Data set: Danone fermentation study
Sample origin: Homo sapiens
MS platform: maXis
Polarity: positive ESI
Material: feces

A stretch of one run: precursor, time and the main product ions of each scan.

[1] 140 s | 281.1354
92.049 : 2, 129.134 : 2, 139.040 : 2, 156.012 : 2, 186.017 : 2, 203.151 : 2, 204.091 : 2, 205.090 : 3, 243.069 : 2, 243.130 : 2, 258.914 : 2, 263.164 : 2, 264.104 : 2, 265.142 : 18, 271.075 : 2, 279.091 : 3, 279.116 : 3, 281.136 : 100

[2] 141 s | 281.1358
125.069 : 3, 134.069 : 3, 164.059 : 3, 167.072 : 2, 168.073 : 2, 179.080 : 3, 181.028 : 2, 181.124 : 2, 204.052 : 3, 207.099 : 3, 213.106 : 2, 247.124 : 3, 249.060 : 3, 263.127 : 9, 263.196 : 3, 265.141 : 16, 279.090 : 4, 281.136 : 100

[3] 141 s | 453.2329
90.051 : 5, 141.089 : 5, 163.080 : 6, 165.127 : 5, 166.056 : 6, 239.129 : 9, 250.111 : 5, 252.105 : 5, 294.173 : 5, 375.082 : 5, 435.209 : 29, 436.225 : 6, 437.215 : 6, 442.158 : 5, 451.172 : 10, 451.218 : 44, 451.303 : 5, 453.229 : 100

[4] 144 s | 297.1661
85.067 : 6, 99.043 : 7, 111.085 : 7, 125.061 : 12, 135.044 : 11, 153.014 : 7, 181.037 : 7, 183.033 : 7, 185.108 : 8, 202.103 : 13, 223.085 : 7, 251.138 : 7, 256.856 : 8, 260.931 : 10, 279.123 : 7, 295.103 : 10, 295.145 : 10, 297.168 : 100

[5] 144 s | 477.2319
136.115 : 7, 195.070 : 8, 215.066 : 6, 249.093 : 6, 265.105 : 7, 267.049 : 5, 267.152 : 6, 283.146 : 8, 299.115 : 5, 304.062 : 6, 326.133 : 7, 379.132 : 5, 382.055 : 6, 390.090 : 9, 416.179 : 5, 459.234 : 8, 474.195 : 5, 477.228 : 100

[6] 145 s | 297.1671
112.048 : 6, 140.994 : 5, 144.109 : 5, 145.052 : 4, 165.057 : 5, 167.107 : 4, 196.025 : 5, 200.088 : 5, 216.121 : 4, 223.090 : 7, 233.127 : 5, 236.244 : 6, 237.109 : 4, 238.129 : 5, 249.096 : 6, 267.257 : 5, 295.149 : 6, 297.167 : 100

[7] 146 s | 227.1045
89.061 : 4, 105.033 : 10, 131.968 : 4, 140.057 : 4, 141.089 : 4, 147.049 : 4, 149.059 : 9, 151.040 : 5, 155.082 : 5, 160.995 : 4, 167.104 : 6, 179.065 : 4, 181.121 : 7, 183.076 : 6, 189.045 : 4, 190.103 : 5, 205.092 : 21, 227.106 : 100

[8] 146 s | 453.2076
139.078 : 9, 140.069 : 9, 187.115 : 6, 192.999 : 6, 193.092 : 8, 225.115 : 6, 233.082 : 8, 256.089 : 6, 272.106 : 7, 283.108 : 7, 299.123 : 6, 310.142 : 8, 337.086 : 7, 350.107 : 6, 393.211 : 15, 435.219 : 7, 451.215 : 100, 453.210 : 88

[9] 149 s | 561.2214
177.021 : 2, 195.034 : 4, 213.044 : 17, 231.054 : 31, 232.057 : 4, 249.065 : 42, 250.068 : 3, 337.108 : 4, 387.132 : 100, 388.135 : 17, 405.142 : 6

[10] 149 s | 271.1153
137.066 : 6, 141.073 : 6, 153.091 : 7, 166.982 : 5, 174.993 : 8, 175.120 : 7, 176.003 : 7, 177.003 : 6, 183.085 : 8, 193.073 : 6, 215.129 : 11, 231.056 : 6, 247.027 : 43, 249.028 : 9, 255.050 : 6, 265.031 : 17, 267.035 : 13, 271.111 : 100

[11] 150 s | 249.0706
83.088 : 13, 99.088 : 6, 111.081 : 6, 140.140 : 7, 159.006 : 7, 166.057 : 7, 167.031 : 7, 172.071 : 7, 175.099 : 11, 184.079 : 7, 191.104 : 17, 195.078 : 8, 213.113 : 8, 228.089 : 8, 241.122 : 6, 242.115 : 8, 245.068 : 9, 249.073 : 100

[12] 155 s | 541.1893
139.088 : 4, 181.050 : 6, 195.100 : 5, 205.048 : 7, 267.156 : 4, 313.164 : 4, 329.094 : 7, 337.107 : 15, 397.001 : 4, 397.149 : 4, 424.764 : 4, 479.198 : 5, 481.169 : 4, 498.498 : 6, 523.275 : 9, 539.239 : 4, 539.269 : 6, 541.188 : 100

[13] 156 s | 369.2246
101.059 : 6, 139.058 : 6, 157.070 : 7, 167.106 : 6, 179.067 : 6, 183.099 : 8, 191.121 : 5, 203.103 : 6, 208.006 : 6, 298.079 : 6, 307.152 : 8, 336.171 : 6, 351.214 : 7, 352.124 : 6, 352.187 : 14, 367.170 : 34, 367.214 : 59, 369.226 : 100

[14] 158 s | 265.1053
93.068 : 4, 116.985 : 6, 134.070 : 3, 156.997 : 3, 161.089 : 3, 169.096 : 3, 170.025 : 4, 177.093 : 5, 190.100 : 4, 199.108 : 6, 211.079 : 6, 219.124 : 4, 247.131 : 4, 249.109 : 5, 249.149 : 4, 252.123 : 5, 261.023 : 4, 265.104 : 100

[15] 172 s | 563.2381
209.051 : 11, 227.059 : 34, 245.072 : 47, 247.093 : 31, 263.083 : 28, 267.156 : 15, 285.130 : 13, 287.118 : 11, 301.095 : 43, 303.125 : 11, 305.137 : 17, 307.150 : 18, 319.106 : 100, 320.110 : 13, 321.127 : 13, 323.138 : 11, 337.107 : 40, 563.241 : 49

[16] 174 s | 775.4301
133.085 : 1, 754.461 : 1, 771.476 : 2, 772.477 : 2, 775.430 : 100

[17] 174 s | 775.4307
754.451 : 1, 755.448 : 1, 771.479 : 2, 772.477 : 3, 773.489 : 1, 775.431 : 100

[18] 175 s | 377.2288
87.045 : 6, 89.060 : 100, 101.061 : 22, 107.074 : 6, 121.069 : 5, 133.086 : 90, 145.083 : 19, 149.069 : 7, 175.099 : 6, 177.112 : 36, 185.044 : 8, 195.119 : 8, 196.140 : 6, 203.059 : 8, 221.138 : 7, 327.195 : 8, 339.214 : 9, 371.221 : 6

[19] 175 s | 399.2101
89.061 : 2, 133.086 : 4, 149.058 : 2, 177.111 : 2, 190.052 : 2, 199.149 : 2, 217.102 : 3, 267.055 : 2, 326.088 : 2, 331.099 : 2, 349.181 : 2, 355.034 : 2, 388.720 : 3, 393.209 : 2, 396.703 : 10, 397.174 : 2, 397.215 : 7, 399.210 : 100

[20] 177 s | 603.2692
209.048 : 5, 227.059 : 17, 245.070 : 34, 246.073 : 3, 263.080 : 45, 264.083 : 4, 281.090 : 3, 415.164 : 100, 416.168 : 22, 417.167 : 4, 433.174 : 6

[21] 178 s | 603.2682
209.049 : 6, 227.059 : 11, 245.069 : 33, 246.074 : 5, 263.080 : 39, 264.082 : 3, 415.164 : 100, 416.167 : 21, 417.165 : 3, 433.174 : 7

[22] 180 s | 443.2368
89.059 : 6, 133.086 : 5, 172.089 : 1, 177.110 : 2, 194.105 : 1, 225.120 : 1, 305.158 : 1, 349.183 : 2, 388.711 : 1, 393.211 : 3, 405.208 : 1, 432.247 : 8, 432.745 : 6, 437.232 : 2, 440.225 : 6, 440.729 : 13, 441.235 : 4, 443.236 : 100

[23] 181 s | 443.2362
89.059 : 7, 133.086 : 5, 134.088 : 1, 145.088 : 1, 177.111 : 2, 194.103 : 1, 269.149 : 1, 305.161 : 1, 349.182 : 1, 405.210 : 1, 432.247 : 6, 432.745 : 3, 433.250 : 2, 437.233 : 2, 440.226 : 3, 440.729 : 8, 441.230 : 4, 443.237 : 100

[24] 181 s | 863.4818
89.060 : 1, 177.113 : 1, 198.087 : 1, 209.080 : 1, 383.201 : 1, 429.150 : 1, 498.202 : 1, 501.203 : 1, 626.221 : 1, 859.527 : 3, 860.376 : 1, 860.544 : 2, 863.482 : 100

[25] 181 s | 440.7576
89.061 : 80, 133.084 : 60, 177.109 : 22, 181.041 : 11, 225.118 : 13, 233.067 : 12, 261.130 : 14, 305.154 : 13, 349.183 : 15, 393.206 : 25, 410.225 : 11, 418.213 : 15, 418.722 : 19, 432.245 : 100, 432.742 : 36, 437.238 : 12, 439.140 : 11, 439.238 : 12

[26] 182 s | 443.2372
89.059 : 7, 133.085 : 5, 166.088 : 3, 177.111 : 3, 187.097 : 2, 188.108 : 2, 313.176 : 2, 349.180 : 3, 391.240 : 3, 398.150 : 2, 432.246 : 11, 432.740 : 3, 437.234 : 3, 440.221 : 4, 440.266 : 2, 440.732 : 15, 441.212 : 3, 443.235 : 100

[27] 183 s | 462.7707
87.042 : 9, 89.061 : 89, 133.085 : 57, 177.112 : 18, 263.083 : 11, 313.168 : 12, 349.185 : 14, 393.209 : 29, 405.206 : 15, 437.235 : 23, 440.231 : 10, 443.269 : 13, 443.773 : 12, 449.236 : 31, 454.258 : 100, 454.762 : 65, 455.259 : 15, 455.763 : 10

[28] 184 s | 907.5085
89.062 : 1, 133.087 : 1, 425.258 : 1, 588.214 : 1, 698.329 : 1, 756.752 : 1, 759.231 : 1, 903.546 : 3, 904.566 : 2, 905.522 : 1, 905.555 : 1, 907.508 : 100

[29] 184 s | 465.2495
89.061 : 7, 133.084 : 6, 177.113 : 2, 207.054 : 1, 247.133 : 1, 251.079 : 1, 349.188 : 2, 393.211 : 3, 405.209 : 2, 437.238 : 2, 454.258 : 11, 454.762 : 6, 455.260 : 2, 462.242 : 14, 462.740 : 10, 463.193 : 1, 463.247 : 4, 465.249 : 100

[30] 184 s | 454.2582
89.060 : 100, 90.063 : 8, 101.058 : 12, 133.085 : 88, 166.090 : 7, 177.113 : 27, 225.125 : 9, 258.157 : 7, 261.132 : 8, 269.150 : 8, 349.184 : 11, 361.181 : 7, 393.210 : 11, 437.235 : 12, 443.266 : 7, 449.233 : 12, 452.223 : 8, 454.256 : 11

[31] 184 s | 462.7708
89.060 : 100, 133.085 : 86, 134.092 : 12, 177.109 : 25, 207.049 : 12, 261.130 : 10, 291.160 : 14, 317.148 : 10, 349.184 : 12, 361.183 : 11, 393.209 : 10, 405.211 : 13, 432.252 : 12, 437.234 : 15, 440.225 : 19, 449.229 : 20, 454.262 : 82, 454.763 : 45

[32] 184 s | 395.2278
87.045 : 17, 89.059 : 100, 122.062 : 20, 125.095 : 17, 133.084 : 75, 144.074 : 27, 146.093 : 23, 166.091 : 75, 177.113 : 42, 188.104 : 41, 193.081 : 17, 221.140 : 29, 232.128 : 24, 254.144 : 30, 267.091 : 18, 283.184 : 17, 393.182 : 51, 393.221 : 21

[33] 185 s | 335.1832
99.044 : 2, 109.027 : 3, 131.088 : 3, 149.056 : 4, 150.066 : 5, 207.138 : 2, 215.125 : 3, 231.068 : 2, 233.163 : 3, 234.106 : 2, 251.122 : 3, 257.977 : 3, 258.138 : 3, 264.095 : 2, 299.202 : 2, 333.129 : 3, 333.166 : 6, 335.183 : 100

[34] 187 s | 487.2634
89.060 : 9, 133.085 : 7, 177.114 : 3, 230.066 : 3, 233.078 : 6, 261.134 : 3, 277.138 : 3, 279.116 : 3, 305.160 : 3, 437.234 : 3, 462.241 : 3, 476.271 : 12, 476.775 : 6, 477.274 : 2, 484.255 : 21, 484.752 : 16, 485.260 : 8, 487.262 : 100

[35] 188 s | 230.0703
105.033 : 59, 106.037 : 10, 149.059 : 20, 150.063 : 11, 160.990 : 6, 163.027 : 9, 179.001 : 14, 180.007 : 2, 181.039 : 5, 197.012 : 30, 198.019 : 2, 207.058 : 8, 212.101 : 4, 215.023 : 44, 216.024 : 4, 225.064 : 8, 226.066 : 2, 230.070 : 100

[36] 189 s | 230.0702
77.039 : 2, 105.034 : 46, 106.039 : 5, 149.059 : 16, 150.064 : 18, 160.992 : 5, 163.027 : 7, 179.002 : 11, 181.040 : 8, 197.012 : 23, 198.011 : 2, 207.057 : 5, 211.131 : 2, 212.101 : 5, 215.022 : 30, 216.028 : 4, 225.062 : 5, 230.071 : 100

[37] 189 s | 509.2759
89.060 : 5, 133.088 : 8, 177.114 : 3, 181.049 : 3, 188.099 : 2, 233.073 : 4, 261.136 : 2, 305.155 : 2, 321.119 : 2, 393.216 : 2, 405.211 : 2, 449.244 : 2, 498.283 : 10, 498.787 : 8, 506.269 : 12, 506.769 : 15, 507.268 : 4, 509.276 : 100

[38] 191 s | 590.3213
87.044 : 8, 89.061 : 9, 133.085 : 11, 177.113 : 7, 247.083 : 6, 337.107 : 7, 377.155 : 6, 381.192 : 6, 578.327 : 4, 578.832 : 7, 579.333 : 11, 579.833 : 7, 580.323 : 4, 587.311 : 28, 587.561 : 4, 587.820 : 6, 588.302 : 7, 590.321 : 100

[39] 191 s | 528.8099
89.059 : 67, 133.086 : 58, 177.110 : 16, 181.048 : 19, 189.041 : 12, 233.072 : 13, 283.080 : 14, 301.099 : 12, 319.110 : 15, 349.184 : 20, 437.239 : 14, 481.258 : 24, 509.314 : 14, 509.807 : 21, 520.298 : 100, 520.802 : 52, 521.305 : 15, 527.218 : 23

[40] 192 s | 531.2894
89.058 : 8, 133.086 : 8, 177.114 : 2, 233.083 : 3, 247.098 : 2, 319.120 : 2, 323.146 : 4, 379.208 : 3, 393.204 : 3, 437.231 : 3, 481.268 : 3, 520.301 : 12, 520.810 : 5, 525.291 : 3, 528.279 : 15, 528.788 : 9, 529.290 : 4, 531.290 : 100

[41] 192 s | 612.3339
89.061 : 11, 133.086 : 12, 177.113 : 9, 261.131 : 5, 303.088 : 5, 313.092 : 6, 351.182 : 6, 365.131 : 4, 367.214 : 5, 481.266 : 4, 600.335 : 7, 601.346 : 19, 601.844 : 13, 602.344 : 8, 609.328 : 23, 609.827 : 11, 610.366 : 9, 612.335 : 100

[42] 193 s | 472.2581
89.061 : 3, 133.089 : 7, 144.075 : 4, 166.090 : 7, 177.114 : 4, 188.102 : 5, 210.116 : 3, 233.077 : 9, 261.112 : 6, 265.141 : 7, 283.181 : 4, 320.205 : 4, 461.260 : 7, 461.767 : 6, 469.250 : 6, 469.281 : 4, 470.263 : 5, 472.258 : 100

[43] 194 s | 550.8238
89.060 : 77, 133.085 : 61, 177.110 : 25, 207.054 : 14, 233.073 : 24, 291.158 : 14, 337.102 : 63, 338.109 : 100, 339.114 : 14, 437.242 : 24, 449.229 : 13, 481.255 : 19, 537.286 : 17, 542.312 : 69, 542.815 : 75, 543.313 : 16, 548.250 : 15, 549.290 : 16

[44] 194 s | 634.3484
89.060 : 7, 133.084 : 9, 177.111 : 7, 321.161 : 6, 323.177 : 4, 343.165 : 14, 344.170 : 17, 345.172 : 4, 512.250 : 4, 622.346 : 8, 622.853 : 11, 623.358 : 11, 623.856 : 10, 624.352 : 5, 631.341 : 25, 631.858 : 9, 632.344 : 8, 634.345 : 100

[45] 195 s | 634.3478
89.061 : 13, 133.085 : 11, 177.114 : 5, 323.150 : 5, 337.109 : 7, 343.165 : 8, 344.174 : 10, 351.179 : 5, 481.270 : 6, 622.351 : 7, 622.848 : 5, 623.355 : 19, 623.857 : 10, 630.836 : 5, 631.342 : 24, 631.847 : 18, 632.346 : 6, 634.347 : 100

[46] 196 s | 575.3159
89.062 : 3, 133.085 : 4, 177.109 : 3, 263.087 : 3, 337.107 : 3, 349.186 : 2, 365.136 : 14, 366.138 : 3, 437.238 : 2, 525.294 : 3, 564.320 : 9, 564.825 : 8, 565.320 : 3, 572.304 : 13, 572.818 : 8, 573.252 : 2, 573.347 : 2, 575.315 : 100

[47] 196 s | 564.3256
89.059 : 100, 133.086 : 92, 166.092 : 10, 177.112 : 41, 181.046 : 11, 203.110 : 11, 233.079 : 10, 305.145 : 21, 313.174 : 10, 327.209 : 11, 337.107 : 48, 340.140 : 12, 357.203 : 10, 393.207 : 18, 481.262 : 20, 493.258 : 13, 553.339 : 13, 564.328 : 37

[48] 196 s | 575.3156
89.061 : 11, 133.085 : 5, 177.110 : 4, 215.112 : 2, 225.122 : 2, 337.107 : 7, 365.135 : 13, 366.136 : 4, 393.211 : 3, 537.278 : 2, 564.320 : 9, 564.823 : 6, 572.307 : 14, 572.800 : 5, 572.843 : 6, 573.341 : 5, 573.814 : 2, 575.315 : 100

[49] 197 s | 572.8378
133.087 : 32, 181.051 : 24, 207.148 : 15, 214.069 : 17, 233.078 : 20, 335.181 : 16, 337.110 : 40, 338.111 : 22, 347.137 : 17, 365.135 : 100, 366.128 : 18, 366.150 : 18, 481.262 : 17, 553.340 : 18, 562.347 : 16, 564.326 : 72, 564.821 : 27, 569.307 : 21

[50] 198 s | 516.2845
89.058 : 10, 133.087 : 7, 144.075 : 4, 166.092 : 3, 169.089 : 3, 177.115 : 4, 188.108 : 3, 211.167 : 3, 232.126 : 5, 299.175 : 2, 305.132 : 3, 505.291 : 6, 505.805 : 4, 513.277 : 6, 513.809 : 6, 514.273 : 5, 514.305 : 5, 516.286 : 100

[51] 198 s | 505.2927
80.056 : 10, 87.045 : 16, 89.059 : 44, 133.085 : 100, 144.077 : 17, 155.101 : 11, 166.093 : 16, 177.114 : 33, 188.102 : 30, 199.125 : 13, 210.115 : 38, 217.072 : 9, 221.141 : 21, 232.124 : 11, 243.146 : 9, 254.145 : 11, 276.165 : 13, 494.300 : 10

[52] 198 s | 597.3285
89.057 : 4, 131.069 : 3, 133.085 : 5, 143.107 : 3, 216.116 : 3, 219.074 : 4, 282.174 : 3, 337.105 : 8, 349.179 : 3, 351.173 : 4, 482.259 : 3, 537.282 : 3, 586.336 : 10, 586.841 : 9, 594.320 : 11, 594.824 : 7, 595.340 : 12, 597.330 : 100

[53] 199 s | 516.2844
89.061 : 13, 133.089 : 14, 135.115 : 7, 145.045 : 6, 175.075 : 5, 175.146 : 5, 177.111 : 12, 211.169 : 39, 212.171 : 5, 233.075 : 5, 505.289 : 10, 505.797 : 9, 513.204 : 7, 513.262 : 7, 513.785 : 12, 514.278 : 8, 514.310 : 8, 516.285 : 100

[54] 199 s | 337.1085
99.042 : 1, 123.043 : 1, 150.087 : 1, 169.097 : 1, 192.062 : 1, 211.150 : 1, 215.031 : 1, 235.071 : 1, 249.106 : 1, 250.105 : 1, 272.050 : 1, 279.071 : 1, 287.145 : 1, 319.156 : 1, 335.142 : 2, 335.183 : 13, 335.226 : 2, 337.104 : 100

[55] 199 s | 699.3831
89.060 : 6, 133.084 : 24, 177.113 : 7, 261.130 : 5, 321.131 : 5, 351.180 : 8, 425.238 : 5, 503.189 : 5, 525.287 : 5, 675.371 : 6, 688.386 : 33, 688.891 : 9, 689.393 : 11, 689.894 : 7, 696.370 : 15, 696.880 : 25, 697.387 : 22, 699.384 : 100

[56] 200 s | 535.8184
87.038 : 21, 89.058 : 43, 131.072 : 27, 133.087 : 100, 144.078 : 44, 177.113 : 52, 276.159 : 23, 279.169 : 21, 305.138 : 20, 307.150 : 19, 325.195 : 25, 337.104 : 19, 507.462 : 22, 524.821 : 27, 527.305 : 70, 527.810 : 59, 534.302 : 29, 535.816 : 82

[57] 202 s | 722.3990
89.060 : 32, 133.083 : 14, 177.114 : 14, 372.200 : 12, 405.192 : 29, 407.194 : 8, 409.241 : 8, 443.202 : 8, 485.243 : 15, 523.176 : 9, 525.285 : 8, 535.325 : 9, 553.788 : 8, 710.913 : 26, 718.897 : 22, 719.388 : 16, 719.923 : 25, 722.397 : 100

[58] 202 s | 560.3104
89.060 : 8, 133.086 : 9, 166.092 : 4, 177.110 : 8, 188.107 : 4, 210.114 : 5, 221.141 : 3, 254.145 : 3, 307.124 : 3, 337.109 : 13, 371.081 : 3, 549.326 : 4, 549.815 : 7, 557.297 : 7, 557.833 : 17, 557.963 : 3, 558.325 : 6, 560.310 : 100

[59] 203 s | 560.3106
89.061 : 3, 133.083 : 4, 177.113 : 4, 210.113 : 2, 232.113 : 2, 233.076 : 3, 237.140 : 2, 254.150 : 6, 267.158 : 3, 327.124 : 2, 337.108 : 8, 349.165 : 4, 549.829 : 2, 557.309 : 3, 557.834 : 6, 557.961 : 2, 558.336 : 7, 560.312 : 100

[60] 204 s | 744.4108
89.060 : 9, 133.084 : 12, 180.104 : 11, 335.191 : 11, 366.151 : 9, 405.195 : 11, 437.244 : 15, 445.244 : 11, 570.349 : 14, 732.409 : 9, 733.450 : 14, 733.916 : 21, 740.921 : 16, 741.314 : 10, 741.933 : 16, 742.386 : 9, 742.864 : 10, 744.409 : 100

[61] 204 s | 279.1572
83.948 : 7, 135.080 : 7, 139.043 : 7, 150.103 : 7, 163.109 : 8, 168.987 : 9, 177.129 : 9, 188.082 : 6, 197.053 : 8, 215.031 : 11, 218.063 : 7, 237.111 : 8, 245.126 : 7, 259.135 : 9, 261.130 : 7, 263.165 : 8, 277.115 : 7, 279.156 : 100

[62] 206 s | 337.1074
109.105 : 1, 135.078 : 1, 151.073 : 1, 153.090 : 1, 164.076 : 1, 165.001 : 1, 167.066 : 1, 177.045 : 1, 179.039 : 1, 181.087 : 1, 193.101 : 1, 208.136 : 1, 209.118 : 1, 250.150 : 1, 285.056 : 1, 319.152 : 1, 335.182 : 11, 337.104 : 100

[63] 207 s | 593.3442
87.045 : 15, 89.061 : 23, 90.064 : 15, 133.085 : 100, 144.077 : 47, 147.078 : 19, 166.090 : 48, 177.113 : 50, 181.104 : 14, 188.103 : 77, 189.110 : 14, 197.109 : 14, 210.119 : 23, 221.137 : 33, 265.169 : 16, 345.173 : 24, 468.245 : 16, 591.306 : 19

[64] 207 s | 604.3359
89.061 : 6, 133.082 : 6, 177.114 : 8, 181.052 : 4, 221.137 : 7, 259.109 : 4, 291.156 : 10, 317.116 : 5, 337.101 : 5, 365.133 : 5, 446.210 : 4, 593.854 : 11, 600.864 : 4, 601.298 : 9, 601.860 : 18, 602.300 : 4, 602.357 : 14, 604.338 : 100

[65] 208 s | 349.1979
99.044 : 2, 107.048 : 5, 109.066 : 3, 141.070 : 2, 181.048 : 4, 183.123 : 2, 205.081 : 3, 215.060 : 2, 220.118 : 2, 235.168 : 4, 244.101 : 2, 249.154 : 4, 310.010 : 2, 318.110 : 2, 331.192 : 2, 333.202 : 3, 347.262 : 4, 349.199 : 100

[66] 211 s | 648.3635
89.059 : 3, 133.086 : 7, 149.061 : 3, 323.178 : 5, 326.156 : 5, 333.176 : 5, 335.180 : 11, 336.198 : 4, 337.103 : 100, 337.197 : 6, 338.110 : 20, 421.257 : 4, 637.373 : 5, 637.872 : 4, 645.849 : 5, 645.885 : 11, 646.392 : 14, 648.364 : 46

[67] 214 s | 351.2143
91.051 : 1, 93.072 : 1, 97.064 : 2, 113.036 : 1, 187.095 : 1, 207.087 : 1, 209.075 : 1, 211.090 : 1, 282.258 : 1, 290.208 : 1, 315.167 : 2, 332.134 : 1, 333.093 : 1, 333.199 : 1, 335.238 : 1, 349.161 : 4, 349.197 : 14, 351.214 : 100

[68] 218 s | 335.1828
105.033 : 1, 109.061 : 1, 149.061 : 3, 150.061 : 2, 169.103 : 1, 185.120 : 1, 214.087 : 1, 225.107 : 1, 238.099 : 1, 256.070 : 1, 263.059 : 1, 274.059 : 1, 313.102 : 1, 317.139 : 1, 324.236 : 1, 333.169 : 7, 333.200 : 3, 335.183 : 100

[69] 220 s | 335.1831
137.099 : 1, 143.112 : 1, 149.060 : 2, 150.063 : 2, 191.144 : 1, 209.120 : 1, 211.229 : 1, 213.112 : 1, 220.086 : 1, 275.161 : 1, 306.817 : 1, 308.681 : 1, 315.187 : 1, 327.162 : 1, 333.168 : 1, 333.214 : 1, 333.252 : 1, 335.183 : 100

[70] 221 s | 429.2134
81.036 : 14, 125.098 : 33, 132.084 : 12, 167.072 : 23, 207.142 : 13, 227.129 : 16, 243.121 : 13, 253.110 : 19, 280.102 : 13, 333.070 : 15, 384.970 : 13, 385.176 : 13, 397.173 : 14, 412.257 : 13, 422.730 : 18, 427.192 : 100, 427.232 : 32, 429.209 : 37

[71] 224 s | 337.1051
145.112 : 1, 163.110 : 1, 167.069 : 1, 223.135 : 1, 277.151 : 1, 299.116 : 1, 321.169 : 1, 335.184 : 10, 337.104 : 100

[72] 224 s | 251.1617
121.098 : 4, 147.118 : 5, 149.132 : 5, 150.146 : 8, 168.092 : 6, 172.049 : 4, 181.035 : 4, 191.101 : 4, 193.086 : 6, 194.074 : 6, 203.061 : 4, 209.031 : 4, 227.968 : 6, 229.076 : 5, 229.126 : 5, 235.165 : 4, 242.116 : 6, 251.164 : 100

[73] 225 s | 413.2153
107.084 : 5, 139.111 : 5, 197.083 : 5, 203.144 : 4, 209.117 : 6, 210.087 : 4, 273.103 : 4, 291.118 : 8, 292.126 : 4, 351.142 : 9, 359.210 : 5, 362.250 : 4, 370.175 : 4, 372.143 : 4, 410.692 : 4, 411.162 : 63, 411.275 : 5, 413.215 : 100

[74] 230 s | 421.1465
123.118 : 1, 157.120 : 1, 191.077 : 1, 194.090 : 1, 200.012 : 1, 202.153 : 1, 211.997 : 1, 217.169 : 1, 223.134 : 1, 261.102 : 1, 269.174 : 3, 285.180 : 1, 319.203 : 1, 333.090 : 1, 359.162 : 2, 419.164 : 1, 419.242 : 7, 421.147 : 100
